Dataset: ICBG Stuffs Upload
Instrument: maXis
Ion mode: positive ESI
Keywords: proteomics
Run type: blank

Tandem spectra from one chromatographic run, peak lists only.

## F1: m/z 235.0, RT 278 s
#mz;I(rel) [%]
49.5;38.72
102.1;44.36
148.9;38.72
150.9;34.67
168.9;35.47
175.0;35.47
175.7;53.22
176.9;37.08
179.1;54.05
180.9;33.06
183.9;35.47
193.9;35.47
194.4;33.86
198.9;38.72
200.9;36.28
216.9;100.00
234.9;40.33
235.0;67.72

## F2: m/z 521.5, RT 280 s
#mz;I(rel) [%]
95.0;48.22
211.0;53.56
229.9;75.88
236.0;48.22
245.9;48.22
247.9;59.81
248.0;50.88
248.9;50.00
268.9;54.44
321.9;52.69
330.5;49.10
339.5;50.00
341.9;56.25
362.9;52.69
368.5;58.06
379.9;49.10
453.9;100.00
519.3;50.00

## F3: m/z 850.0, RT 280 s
#mz;I(rel) [%]
122.1;26.64
155.1;20.12
233.0;24.26
327.6;17.75
412.0;17.75
431.1;19.53
449.9;20.72
469.2;20.72
544.0;23.07
636.9;20.12
650.2;24.85
656.0;20.12
683.8;17.16
696.0;32.54
697.7;24.85
807.4;23.07
808.0;100.00
809.0;35.50

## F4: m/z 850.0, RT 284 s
#mz;I(rel) [%]
176.0;21.69
349.0;13.26
350.6;16.87
358.2;16.47
452.0;14.86
544.0;15.26
584.0;19.27
612.7;14.86
623.2;19.27
645.0;13.26
665.1;14.05
676.0;30.93
696.0;13.66
735.7;17.68
774.9;15.66
808.0;100.00
809.0;19.68
810.0;13.66

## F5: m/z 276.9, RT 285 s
#mz;I(rel) [%]
126.4;27.56
129.1;20.09
133.0;23.36
134.9;36.45
149.9;19.15
152.0;21.96
152.9;25.24
167.9;19.15
198.9;39.26
200.9;25.24
212.9;28.03
216.9;19.63
228.9;22.42
230.9;30.37
235.0;100.00
242.9;30.83
252.9;20.09
253.0;22.42

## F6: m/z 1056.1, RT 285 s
#mz;I(rel) [%]
132.9;29.17
137.0;46.88
137.1;36.45
140.1;55.22
395.6;34.38
400.1;39.58
603.2;48.95
621.8;60.40
649.2;34.38
674.7;23.96
702.6;36.45
711.6;50.00
823.7;39.58
840.0;36.45
852.6;46.88
882.7;23.96
893.7;37.50
944.0;100.00

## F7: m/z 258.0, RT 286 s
#mz;I(rel) [%]
95.1;71.44
114.0;38.89
134.0;48.41
135.1;36.50
141.6;46.83
181.1;42.07
198.9;36.50
200.9;38.89
216.9;100.00
216.9;36.50
217.9;35.72
233.9;38.09
235.0;90.48
235.0;44.43
236.0;40.48
236.9;51.61
238.0;32.54
253.0;33.33

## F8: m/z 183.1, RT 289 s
#mz;I(rel) [%]
98.0;75.24
107.0;48.66
115.0;46.02
116.0;48.66
117.0;39.82
125.0;57.52
127.9;46.02
133.9;50.44
134.0;85.84
134.9;39.82
140.9;43.38
143.5;100.00
154.0;40.70
157.0;45.14
164.0;41.60
168.1;39.82
176.9;39.82
181.1;43.38

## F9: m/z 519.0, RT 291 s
#mz;I(rel) [%]
102.0;50.00
135.5;54.44
151.0;87.50
174.0;91.06
239.0;50.88
250.9;64.31
299.9;50.88
331.0;51.81
332.0;69.63
339.5;82.13
339.9;61.62
341.9;61.62
348.5;58.94
377.5;56.25
386.0;52.69
433.9;73.19
453.9;100.00
454.0;70.56

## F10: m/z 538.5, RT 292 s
#mz;I(rel) [%]
72.7;52.10
95.0;52.10
168.6;54.15
282.5;52.10
302.5;60.40
321.9;66.65
330.5;54.15
339.5;54.15
348.5;88.53
359.9;52.10
360.9;69.78
386.5;57.28
387.1;55.22
395.5;100.00
404.5;56.25
442.5;56.25
454.9;71.88
456.3;56.25

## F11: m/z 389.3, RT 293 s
#mz;I(rel) [%]
70.4;18.93
73.0;20.98
121.1;20.17
151.0;17.70
197.1;17.70
232.0;21.81
255.1;25.93
296.9;19.75
314.2;24.28
317.9;18.93
321.9;23.86
322.9;18.10
328.9;19.75
359.9;43.63
366.4;20.98
369.9;21.40
370.9;20.17
389.3;100.00

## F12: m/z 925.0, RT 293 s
#mz;I(rel) [%]
246.9;2.05
250.9;2.39
321.9;4.64
329.0;2.21
341.9;2.67
433.9;5.01
453.9;4.70
454.9;2.21
566.0;4.46
658.0;2.21
676.0;2.13
678.0;11.24
679.0;2.44
790.0;20.53
791.0;6.30
921.9;2.15
922.0;100.00
923.0;35.16

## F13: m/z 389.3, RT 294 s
#mz;I(rel) [%]
106.2;28.30
123.1;25.00
129.1;21.06
191.1;24.34
229.1;27.64
233.1;23.68
245.9;29.61
251.9;30.27
262.0;23.68
272.3;41.46
276.6;23.68
285.2;29.61
295.4;36.18
301.0;27.64
302.9;24.34
328.9;30.27
340.5;40.14
389.3;100.00

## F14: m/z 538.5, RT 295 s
#mz;I(rel) [%]
176.0;44.36
238.9;36.84
274.5;38.35
293.2;40.60
306.9;35.33
312.4;46.61
332.0;37.60
339.5;36.08
342.1;36.08
342.4;41.36
348.5;100.00
355.8;36.84
368.5;37.60
395.5;48.12
396.5;38.35
403.9;42.11
404.5;36.84
424.5;39.09

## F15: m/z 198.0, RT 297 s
#mz;I(rel) [%]
48.3;25.00
72.3;27.08
77.2;33.33
116.6;26.56
121.0;37.50
122.9;64.60
134.6;27.08
139.0;100.00
139.9;27.08
141.0;81.25
155.0;30.20
155.7;27.61
157.0;85.40
159.0;82.81
175.0;90.09
175.0;26.05
177.0;55.71
195.0;25.00

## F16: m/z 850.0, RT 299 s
#mz;I(rel) [%]
177.1;27.61
214.0;27.08
275.9;26.05
281.0;24.48
329.0;23.96
343.9;16.66
360.0;22.91
411.0;20.84
499.8;23.44
577.7;19.27
608.1;18.75
610.9;26.56
677.0;16.15
681.7;20.84
778.5;17.19
808.0;100.00
808.1;36.45
812.0;21.35

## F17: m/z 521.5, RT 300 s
#mz;I(rel) [%]
108.0;52.98
120.0;54.00
151.0;52.00
163.9;64.99
237.0;54.98
239.0;68.02
247.9;52.98
248.9;58.01
319.9;83.01
330.5;56.01
341.9;64.99
357.9;56.01
368.5;64.01
386.5;60.99
410.8;52.00
433.9;68.99
441.6;56.01
454.9;100.00

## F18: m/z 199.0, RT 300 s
#mz;I(rel) [%]
54.8;19.85
55.3;21.37
61.9;16.41
65.6;17.55
93.2;18.70
116.9;16.80
123.0;26.71
127.0;24.43
139.0;24.05
141.0;30.15
145.5;25.56
157.0;67.19
158.0;17.18
173.0;18.32
175.0;100.00
177.0;20.23
183.0;17.55
195.0;21.37

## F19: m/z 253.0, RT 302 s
#mz;I(rel) [%]
73.5;26.86
75.3;18.18
92.3;19.01
98.2;23.96
120.6;19.42
144.8;18.59
151.0;21.48
152.9;21.90
163.0;20.25
180.9;21.48
198.9;44.63
202.9;19.84
203.9;20.25
203.9;25.61
216.9;19.42
218.9;18.18
221.9;22.31
235.0;100.00

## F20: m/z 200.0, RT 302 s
#mz;I(rel) [%]
47.7;48.22
87.9;38.40
94.5;46.44
96.9;43.75
101.9;39.28
116.9;37.50
118.9;40.19
122.9;59.81
139.0;69.63
139.9;55.37
141.0;42.85
157.0;48.22
159.0;73.19
160.0;40.19
173.9;41.06
175.0;83.94
177.0;100.00
179.0;41.97

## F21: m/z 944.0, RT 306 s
#mz;I(rel) [%]
261.2;24.83
266.9;24.83
368.9;34.89
453.5;27.51
498.5;39.60
564.7;26.86
574.2;25.51
687.2;38.92
699.0;36.23
706.7;39.60
709.1;25.51
790.0;26.17
816.6;29.54
878.5;30.20
922.0;25.51
944.0;100.00
944.0;47.66
944.1;30.20

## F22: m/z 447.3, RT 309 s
#mz;I(rel) [%]
137.0;29.57
222.6;17.74
246.8;24.19
286.9;20.97
313.9;28.49
322.9;21.51
339.1;15.59
343.3;19.36
346.2;16.66
349.9;25.81
372.9;21.51
378.6;30.64
384.9;23.12
392.9;20.97
412.7;16.13
423.2;18.82
447.2;22.58
447.3;100.00

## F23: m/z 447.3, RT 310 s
#mz;I(rel) [%]
109.1;19.76
207.0;31.40
212.0;23.84
218.9;21.51
220.1;32.57
230.9;21.51
252.9;20.35
287.7;26.73
323.9;21.51
330.8;23.84
331.4;21.51
344.8;23.84
357.9;31.40
367.0;33.13
388.3;31.98
389.2;26.73
413.9;24.41
447.3;100.00

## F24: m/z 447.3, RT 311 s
#mz;I(rel) [%]
114.6;18.98
141.0;18.98
183.0;22.68
218.9;21.77
231.5;21.77
242.9;18.52
250.9;25.93
280.8;30.10
310.9;19.45
315.8;20.37
320.9;18.98
339.9;24.54
368.9;26.39
374.8;19.45
387.9;25.46
393.8;22.68
401.1;21.30
447.3;100.00

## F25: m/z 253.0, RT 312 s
#mz;I(rel) [%]
105.0;22.73
108.4;30.10
115.0;22.73
127.8;23.29
135.1;20.46
163.0;25.56
180.9;21.59
198.9;45.46
200.9;48.29
216.9;22.73
217.9;26.15
232.9;36.94
234.9;100.00
235.9;35.79
237.0;27.83
242.9;31.81
252.9;52.83
253.0;26.15

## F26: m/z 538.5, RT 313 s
#mz;I(rel) [%]
95.0;75.34
157.1;76.81
169.0;84.08
222.9;89.84
236.5;75.34
259.0;81.15
292.5;79.69
348.5;71.00
348.5;100.00
368.5;82.62
385.5;82.62
398.3;84.08
407.0;73.93
421.2;92.77
425.0;84.08
433.0;76.81
455.0;73.93
476.8;72.46

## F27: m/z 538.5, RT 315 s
#mz;I(rel) [%]
95.0;35.23
116.2;36.62
151.0;40.84
201.0;36.62
246.0;37.35
256.0;52.83
302.5;42.97
314.5;35.23
331.5;35.94
339.5;100.00
340.0;36.62
386.5;45.78
395.5;61.28
405.0;40.84
409.8;46.51
413.9;38.75
492.2;43.65
500.8;36.62

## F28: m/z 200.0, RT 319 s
#mz;I(rel) [%]
55.6;28.98
84.0;29.54
121.0;64.21
122.9;71.58
130.0;27.27
137.0;34.08
139.0;77.29
141.0;26.71
151.0;25.00
157.0;75.00
158.0;29.54
159.0;78.96
164.0;34.08
175.0;100.00
175.0;25.56
177.0;47.17
178.0;27.27
195.0;26.15

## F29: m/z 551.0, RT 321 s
#mz;I(rel) [%]
116.0;100.00
134.0;36.67
135.0;34.16
151.1;36.67
176.1;39.99
248.9;35.84
299.9;36.67
339.5;38.33
363.9;36.67
364.5;33.33
369.4;37.50
385.5;37.50
451.9;46.66
453.0;41.67
455.8;33.33
456.8;38.33
550.6;35.84
551.3;35.01

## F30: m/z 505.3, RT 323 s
#mz;I(rel) [%]
138.5;21.33
141.5;22.34
211.1;19.29
239.0;21.33
252.9;20.81
270.1;19.80
337.1;18.79
341.1;25.88
344.8;25.39
356.8;21.83
356.9;26.39
362.9;21.33
368.9;24.37
390.8;23.85
395.2;26.39
408.8;20.81
429.9;27.42
505.3;100.00
